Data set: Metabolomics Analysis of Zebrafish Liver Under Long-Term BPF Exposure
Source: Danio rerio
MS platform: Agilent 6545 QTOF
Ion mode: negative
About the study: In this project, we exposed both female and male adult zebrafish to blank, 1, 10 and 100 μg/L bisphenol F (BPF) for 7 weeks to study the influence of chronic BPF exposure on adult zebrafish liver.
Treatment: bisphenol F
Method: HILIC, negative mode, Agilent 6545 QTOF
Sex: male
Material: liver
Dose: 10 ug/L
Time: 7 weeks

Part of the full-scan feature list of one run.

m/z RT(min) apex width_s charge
325.2 1.78 1.4e3 30 -
293.2 1.78 7.4e2 19 -
381.2 1.78 4.0e2 11 -
116.9 1.80 3.4e3 19 1
228.0 1.80 9.0e2 5 -
97.0 1.80 9.0e2 12 -
101.0 1.80 8.9e2 8 -
199.0 1.80 8.2e2 14 -
227.1 1.80 2.9e2 10 -
237.1 1.81 2.6e3 8 1
238.1 1.81 5.3e2 18 -
556.3 1.83 6.2e4 3 1
480.3 1.83 4.9e3 3 -
524.3 1.83 4.4e3 3 -
582.3 1.83 4.3e3 4 -
540.3 1.83 4.1e3 3 -
547.3 1.83 3.7e3 4 -
584.4 1.83 1.8e3 4 -
628.3 1.83 1.7e3 3 -
241.1 1.83 4.2e2 4 -
173.0 1.83 3.4e2 7 -
514.3 1.85 2.2e4 4 1
452.3 1.85 6.5e3 4 -
619.3 1.85 4.7e3 4 -
599.3 1.85 4.2e3 4 -
617.3 1.85 2.4e3 4 -
101.1 1.85 2.2e3 4 -
129.0 1.85 1.1e3 7 -
89.0 1.85 4.1e2 9 -
91.0 1.86 1.1e4 114 -
121.0 1.86 2.9e3 4 -
75.0 1.86 7.6e2 109 -
578.3 1.86 7.2e2 4 -
284.3 1.86 3.5e2 26 -
171.1 1.86 3.0e2 27 -
134.0 1.88 5.1e3 5 -
81.0 1.88 7.9e2 6 -
165.0 1.88 4.7e2 19 -
280.1 1.91 3.3e2 5 -
234.1 1.96 2.3e3 9 -
408.0 1.96 4.7e2 7 -
145.0 1.98 3.0e3 8 -
87.0 1.98 1.0e3 17 -
127.0 1.98 4.1e2 6 -
231.6 2.00 4.7e2 11 -
157.1 2.03 6.0e2 17 -
210.9 2.03 3.1e2 7 -
111.0 2.06 9.1e2 8 -
258.9 2.06 4.6e2 126 -
498.3 2.06 4.0e2 7 -
85.0 2.06 3.9e2 19 -
485.1 2.08 3.2e2 29 -
194.9 2.09 1.8e3 36 -
83.0 2.09 9.2e2 24 -
272.9 2.09 5.1e2 124 -
85.0 2.09 3.7e2 21 -
129.1 2.13 3.0e2 24 -
336.9 2.14 6.4e2 33 -
92.0 2.16 6.5e2 112 -
143.1 2.16 5.8e2 27 -
256.2 2.18 4.4e2 15 -
123.9 2.18 3.3e2 34 -
200.0 2.18 3.1e2 4 -
103.0 2.19 7.9e2 15 -
111.0 2.23 7.9e2 7 -
157.1 2.23 6.1e2 31 -
232.9 2.23 3.1e2 15 -
210.9 2.24 3.7e2 10 -
115.1 2.26 7.3e2 37 -
560.9 2.26 2.9e2 17 -
173.0 2.28 2.1e3 33 1
97.0 2.28 5.1e2 16 -
106.0 2.29 3.7e2 5 -
143.1 2.31 6.9e2 8 -
155.0 2.34 4.7e2 36 -
208.9 2.38 5.8e2 32 -
256.2 2.39 3.0e2 10 -
171.1 2.43 2.9e2 6 -
143.1 2.44 6.2e2 5 -
147.0 2.49 7.7e2 9 -
143.1 2.49 5.0e2 7 -
236.0 2.51 1.4e3 17 -
150.0 2.51 3.5e2 70 -
273.1 2.54 6.9e2 11 -
284.3 2.54 3.6e2 25 -
357.1 2.56 7.5e2 20 -
115.1 2.59 6.7e2 24 -
87.0 2.59 5.8e2 67 -
256.2 2.68 3.1e2 15 -
143.1 2.69 5.2e2 8 -
129.0 2.71 4.0e2 16 -
395.0 2.71 3.0e2 13 -
221.0 2.72 1.3e3 16 -
117.0 2.74 1.2e3 16 -
166.0 2.77 2.5e3 14 -
143.1 2.77 5.3e2 11 -
263.0 2.79 6.9e2 13 -
134.0 2.82 2.0e3 12 -
256.2 2.82 3.5e2 16 -
115.1 2.84 7.1e2 12 -
